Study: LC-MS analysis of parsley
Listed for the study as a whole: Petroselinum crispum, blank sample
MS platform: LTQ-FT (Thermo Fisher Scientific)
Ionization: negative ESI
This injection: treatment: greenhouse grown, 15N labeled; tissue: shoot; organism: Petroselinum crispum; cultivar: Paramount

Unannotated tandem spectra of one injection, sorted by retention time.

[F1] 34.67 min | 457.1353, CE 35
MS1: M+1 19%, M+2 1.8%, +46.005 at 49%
[162.993,1000]
[205.095,121]
[325.096,60]
[439.243,51]

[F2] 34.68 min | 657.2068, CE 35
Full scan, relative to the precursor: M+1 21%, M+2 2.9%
[289.163,144]
[314.940,128]
[331.143,105]
[345.198,174]
[379.075,79]
[405.094,478]
[413.269,155]
[448.944,1000]
[451.311,408]
[481.191,604]
[483.045,94]
[493.373,129]
[495.153,479]
[511.227,228]
[512.502,250]
[519.484,76]
[535.235,170]
[541.373,164]
[551.640,128]
[563.878,165]
[567.232,132]
[571.418,239]
[596.528,176]
[611.216,113]
[613.314,456]
[621.365,110]
[637.003,102]
[639.316,727]

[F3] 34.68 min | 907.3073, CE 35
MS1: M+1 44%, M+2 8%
[529.185,197]
[730.864,232]
[863.597,1000]

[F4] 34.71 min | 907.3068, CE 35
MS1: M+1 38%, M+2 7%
[545.240,966]
[563.213,367]
[595.416,847]
[841.391,517]
[889.805,1000]

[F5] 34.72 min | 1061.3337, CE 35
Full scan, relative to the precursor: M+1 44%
[375.347,128]
[407.088,176]
[495.390,278]
[497.549,369]
[542.905,1000]
[818.809,220]
[841.412,130]
[924.446,204]
[975.513,174]
[1027.038,158]
[1043.174,604]

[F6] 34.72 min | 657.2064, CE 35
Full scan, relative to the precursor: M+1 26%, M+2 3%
[215.259,74]
[309.304,83]
[333.267,76]
[405.220,341]
[431.201,146]
[440.935,57]
[449.082,196]
[450.553,130]
[457.069,117]
[473.246,127]
[477.240,182]
[481.129,226]
[483.272,77]
[486.838,193]
[495.247,227]
[505.083,114]
[509.553,60]
[511.393,111]
[523.477,113]
[567.214,299]
[571.216,145]
[573.122,100]
[596.511,159]
[597.364,308]
[613.253,201]
[620.993,120]
[638.414,202]
[639.350,1000]

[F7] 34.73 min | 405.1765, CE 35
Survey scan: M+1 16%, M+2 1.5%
[267.263,201]
[268.157,59]
[317.996,74]
[346.270,1000]
[364.164,148]

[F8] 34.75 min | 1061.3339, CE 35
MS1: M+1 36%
[299.169,587]
[449.310,176]
[463.122,181]
[529.373,267]
[601.337,287]
[1002.327,194]
[1029.875,213]
[1043.392,1000]

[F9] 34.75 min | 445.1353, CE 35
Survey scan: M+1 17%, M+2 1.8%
[157.017,162]
[161.029,238]
[174.925,378]
[269.113,592]
[327.221,149]
[337.247,48]
[365.161,54]
[383.345,192]
[385.156,645]
[409.141,197]
[427.182,1000]

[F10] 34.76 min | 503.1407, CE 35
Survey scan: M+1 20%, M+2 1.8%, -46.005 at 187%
[221.157,54]
[251.124,62]
[273.105,49]
[275.336,44]
[299.265,67]
[319.179,70]
[341.101,763]
[343.115,46]
[359.055,96]
[382.947,120]
[397.189,113]
[401.341,46]
[405.172,68]
[413.043,379]
[415.189,52]
[417.296,175]
[427.289,50]
[437.188,105]
[441.190,60]
[443.189,76]
[445.303,94]
[457.186,1000]
[459.297,254]
[465.091,89]
[467.225,69]
[472.914,96]
[483.039,54]
[485.113,491]

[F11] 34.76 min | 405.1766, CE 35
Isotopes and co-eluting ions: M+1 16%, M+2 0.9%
[201.999,67]
[242.259,157]
[268.104,91]
[285.103,46]
[298.284,42]
[345.204,163]
[346.258,1000]
[362.296,59]
[364.202,163]

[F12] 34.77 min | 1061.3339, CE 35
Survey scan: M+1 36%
[449.077,1000]
[450.434,510]
[556.266,738]
[876.992,262]

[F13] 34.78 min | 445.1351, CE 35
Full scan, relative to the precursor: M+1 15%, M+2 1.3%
[157.013,130]
[161.003,271]
[174.986,305]
[251.043,63]
[269.127,668]
[309.156,45]
[327.227,94]
[365.201,44]
[383.149,278]
[385.172,527]
[409.096,116]
[427.158,1000]

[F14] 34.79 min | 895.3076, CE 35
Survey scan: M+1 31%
[405.163,139]
[445.260,1000]
[448.903,74]

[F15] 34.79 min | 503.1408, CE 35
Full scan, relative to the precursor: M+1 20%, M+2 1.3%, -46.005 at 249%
[175.122,55]
[221.029,45]
[244.924,81]
[251.002,73]
[263.177,60]
[273.062,44]
[275.130,49]
[282.811,54]
[285.029,60]
[323.125,141]
[341.087,727]
[383.124,71]
[396.275,107]
[397.146,176]
[413.066,450]
[415.280,44]
[417.191,216]
[431.088,56]
[442.926,98]
[457.151,1000]
[459.156,125]
[467.260,174]
[470.745,70]
[483.240,61]
[485.115,371]
[494.218,41]

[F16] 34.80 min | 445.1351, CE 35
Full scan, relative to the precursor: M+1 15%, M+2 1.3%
[128.971,40]
[157.008,337]
[158.866,55]
[161.075,379]
[162.154,85]
[175.016,778]
[175.993,123]
[269.093,784]
[270.203,270]
[309.065,45]
[327.288,109]
[328.178,106]
[337.147,47]
[365.066,76]
[366.132,50]
[383.103,324]
[384.117,239]
[385.123,850]
[386.218,506]
[401.173,58]
[409.323,73]
[410.395,79]
[427.128,1000]
[428.210,986]

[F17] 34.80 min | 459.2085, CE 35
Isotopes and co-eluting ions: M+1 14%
[147.177,70]
[148.873,56]
[162.984,1000]
[164.106,481]
[164.951,131]
[205.021,119]
[206.107,88]
[207.010,57]
[413.314,185]

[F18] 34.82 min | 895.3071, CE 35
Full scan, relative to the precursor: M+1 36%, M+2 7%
[405.093,173]
[445.233,1000]
[448.863,61]

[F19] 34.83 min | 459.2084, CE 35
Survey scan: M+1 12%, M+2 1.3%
[147.099,95]
[149.017,77]
[162.994,1000]
[164.029,586]
[165.029,390]
[191.080,45]
[205.083,127]
[206.055,53]
[207.200,68]
[277.178,47]
[281.093,65]
[292.960,58]
[295.131,48]
[327.010,140]
[373.198,41]
[379.394,42]
[413.269,458]
[415.184,70]
[441.269,67]

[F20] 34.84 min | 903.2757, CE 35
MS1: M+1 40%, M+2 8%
[445.160,1000]
[805.066,57]
[885.492,180]

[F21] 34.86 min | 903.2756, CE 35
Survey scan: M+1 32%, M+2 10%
[445.329,1000]
[499.147,64]
[512.165,45]
[537.111,45]
[727.280,110]
[813.052,44]

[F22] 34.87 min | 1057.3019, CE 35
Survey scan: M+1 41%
[656.084,527]
[858.408,833]
[915.350,1000]
[941.341,621]
[1013.136,281]
[1027.475,875]
[1039.392,645]

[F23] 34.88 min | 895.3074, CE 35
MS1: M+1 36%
[405.248,177]
[406.121,155]
[445.248,1000]
[446.237,633]
[449.465,61]
[450.190,248]
[626.353,72]
[627.434,49]
[731.088,44]
[810.284,163]
[834.162,115]
[850.247,58]
[877.810,53]

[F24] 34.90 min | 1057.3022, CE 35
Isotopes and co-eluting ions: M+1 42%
[460.609,273]
[738.380,1000]

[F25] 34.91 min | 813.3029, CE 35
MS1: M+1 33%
[283.217,46]
[317.195,40]
[367.232,44]
[445.285,1000]
[469.302,42]
[537.418,51]
[545.301,60]
[638.671,40]
[678.944,83]
[681.470,45]
[682.834,101]
[697.175,44]
[705.514,47]
[727.519,56]
[751.208,54]
[752.755,46]
[753.359,43]
[769.051,141]
[795.238,53]

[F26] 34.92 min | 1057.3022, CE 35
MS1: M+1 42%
[445.471,1000]
[509.438,136]
[665.477,95]
[911.142,96]

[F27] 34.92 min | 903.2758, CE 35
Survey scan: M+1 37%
[445.066,334]
[446.283,996]
[517.895,201]
[522.355,175]
[548.344,201]
[557.766,123]
[559.194,330]
[622.143,161]
[683.832,161]
[694.327,1000]
[728.517,345]
[868.394,471]

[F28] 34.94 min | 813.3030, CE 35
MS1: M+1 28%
[445.214,1000]
[575.582,50]
[639.110,65]
[650.724,41]
[651.489,61]
[659.163,41]
[667.270,53]
[683.400,65]
[693.128,56]
[768.888,140]
[794.791,91]

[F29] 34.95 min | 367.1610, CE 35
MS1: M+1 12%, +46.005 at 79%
[161.047,101]
[235.104,1000]

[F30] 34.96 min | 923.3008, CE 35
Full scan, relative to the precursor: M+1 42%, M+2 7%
[494.843,394]
[667.453,618]
[726.192,1000]
[905.126,939]

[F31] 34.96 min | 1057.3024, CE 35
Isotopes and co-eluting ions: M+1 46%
[379.368,1000]
[573.453,232]
[716.339,429]
[924.515,466]
[942.607,190]
[1014.121,741]

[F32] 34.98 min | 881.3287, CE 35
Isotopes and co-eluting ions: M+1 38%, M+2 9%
[445.232,1000]
[837.296,96]
[863.201,53]

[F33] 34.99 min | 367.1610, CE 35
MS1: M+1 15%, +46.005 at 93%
[161.038,130]
[235.068,1000]

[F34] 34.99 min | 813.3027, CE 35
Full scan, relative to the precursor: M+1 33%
[338.047,211]
[372.095,130]
[446.308,252]
[528.416,415]
[605.109,269]
[617.220,460]
[618.283,396]
[634.324,420]
[634.986,918]
[653.642,463]
[660.610,728]
[669.998,293]
[684.295,639]
[695.695,252]
[699.638,681]
[708.735,215]
[728.382,271]
[753.468,803]
[770.140,170]
[784.332,1000]
[795.631,526]
[796.494,705]

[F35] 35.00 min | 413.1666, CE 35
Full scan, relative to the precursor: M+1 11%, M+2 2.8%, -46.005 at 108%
[247.924,647]
[295.114,1000]
[301.285,213]
[325.297,723]
[341.148,265]
[353.291,794]
[367.398,704]
[395.891,264]

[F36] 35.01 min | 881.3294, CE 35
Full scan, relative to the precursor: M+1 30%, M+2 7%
[445.115,1000]
[862.861,49]

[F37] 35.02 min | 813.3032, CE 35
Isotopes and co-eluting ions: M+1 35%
[353.207,315]
[482.051,879]
[499.154,644]
[631.480,392]
[639.949,692]
[652.264,1000]
[683.861,198]
[724.048,244]
[740.668,435]

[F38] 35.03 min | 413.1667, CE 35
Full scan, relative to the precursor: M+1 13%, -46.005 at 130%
[131.135,136]
[251.019,162]
[280.164,348]
[301.033,163]
[353.083,163]
[366.932,1000]
[395.079,338]

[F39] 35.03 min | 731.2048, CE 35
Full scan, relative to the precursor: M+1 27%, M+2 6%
[293.233,93]
[427.298,70]
[445.303,1000]
[483.198,104]
[555.165,88]
[563.300,99]
[569.554,424]
[597.082,246]
[599.134,156]
[608.123,70]
[611.342,88]
[639.221,87]
[640.997,88]
[643.321,243]
[657.445,126]
[665.342,105]
[670.965,104]
[686.434,93]
[687.223,267]
[712.779,191]

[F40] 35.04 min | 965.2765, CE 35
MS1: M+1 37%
[579.438,635]
[593.319,242]
[645.289,281]
[767.301,423]
[788.938,1000]
[802.582,596]
[889.364,596]

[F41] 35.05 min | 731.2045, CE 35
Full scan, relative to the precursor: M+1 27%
[302.231,62]
[341.286,44]
[396.978,71]
[445.314,1000]
[459.476,47]
[463.471,86]
[481.529,54]
[529.262,48]
[555.347,139]
[568.777,68]
[608.317,41]
[609.503,83]
[611.144,59]
[615.575,62]
[642.886,76]
[671.456,64]
[686.979,79]
[713.251,273]

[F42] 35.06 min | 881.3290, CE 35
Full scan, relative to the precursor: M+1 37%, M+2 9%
[392.307,56]
[406.349,83]
[410.252,47]
[435.743,73]
[445.204,666]
[446.154,1000]
[480.063,66]
[500.136,262]
[514.105,138]
[549.124,60]
[599.535,206]
[706.250,83]
[720.444,234]
[750.556,154]
[758.308,74]
[795.268,142]
[796.085,297]
[838.167,276]
[850.532,218]
[861.837,354]

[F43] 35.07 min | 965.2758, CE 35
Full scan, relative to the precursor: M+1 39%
[518.802,990]
[519.472,253]
[592.375,343]
[751.397,321]
[802.879,765]
[877.310,1000]

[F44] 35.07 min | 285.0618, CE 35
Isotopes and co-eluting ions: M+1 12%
[109.027,66]
[151.052,42]
[152.011,254]
[152.974,1000]
[165.035,53]

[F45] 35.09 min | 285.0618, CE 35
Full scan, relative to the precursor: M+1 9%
[109.027,61]
[152.012,224]
[152.945,1000]
[165.028,50]

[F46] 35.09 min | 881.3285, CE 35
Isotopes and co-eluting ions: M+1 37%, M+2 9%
[406.895,144]
[435.957,47]
[445.316,1000]
[446.174,765]
[457.790,58]
[514.504,103]
[625.181,99]
[631.187,58]
[720.092,42]
[720.985,58]
[760.326,43]
[810.147,114]
[834.197,113]
[838.272,532]
[851.348,165]
[852.959,471]

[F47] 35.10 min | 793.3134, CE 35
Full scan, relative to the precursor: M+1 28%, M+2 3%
[351.082,281]
[441.123,1000]
[442.184,51]
[485.383,55]
[523.300,42]
[547.074,45]
[569.203,64]
[627.461,52]
[759.485,60]
[775.368,61]

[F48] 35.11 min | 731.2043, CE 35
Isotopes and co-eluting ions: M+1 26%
[310.169,238]
[445.278,256]
[464.189,741]
[536.283,274]
[542.266,275]
[546.269,257]
[551.345,614]
[552.488,366]
[554.440,256]
[595.204,256]
[624.243,628]
[639.047,220]
[646.489,573]
[660.312,548]
[672.454,593]
[688.306,1000]
[713.539,503]
[714.342,202]

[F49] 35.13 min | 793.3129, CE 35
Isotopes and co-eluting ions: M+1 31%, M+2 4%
[351.159,334]
[441.054,1000]
[441.946,53]
[523.032,88]
[645.378,72]
[731.301,43]

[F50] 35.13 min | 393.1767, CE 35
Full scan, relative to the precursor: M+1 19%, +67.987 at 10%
[112.949,199]
[119.077,134]
[178.868,410]
[185.133,347]
[231.048,132]
[275.156,340]
[305.259,476]
[313.082,180]
[314.931,211]
[333.099,645]
[335.193,426]
[347.114,330]
[349.097,191]
[357.255,103]
[363.407,122]
[375.091,1000]

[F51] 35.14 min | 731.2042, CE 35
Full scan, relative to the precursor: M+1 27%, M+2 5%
[444.980,377]
[446.119,146]
[463.290,234]
[466.369,90]
[481.237,824]
[512.560,135]
[542.092,178]
[553.211,373]
[556.289,123]
[558.278,91]
[591.156,113]
[610.181,211]
[611.469,211]
[612.158,124]
[614.390,244]
[638.772,294]
[639.434,1000]
[642.060,299]
[654.146,123]
[657.173,653]
[680.977,200]
[685.977,211]
[687.018,156]
[688.464,143]
[713.443,872]
[714.459,355]
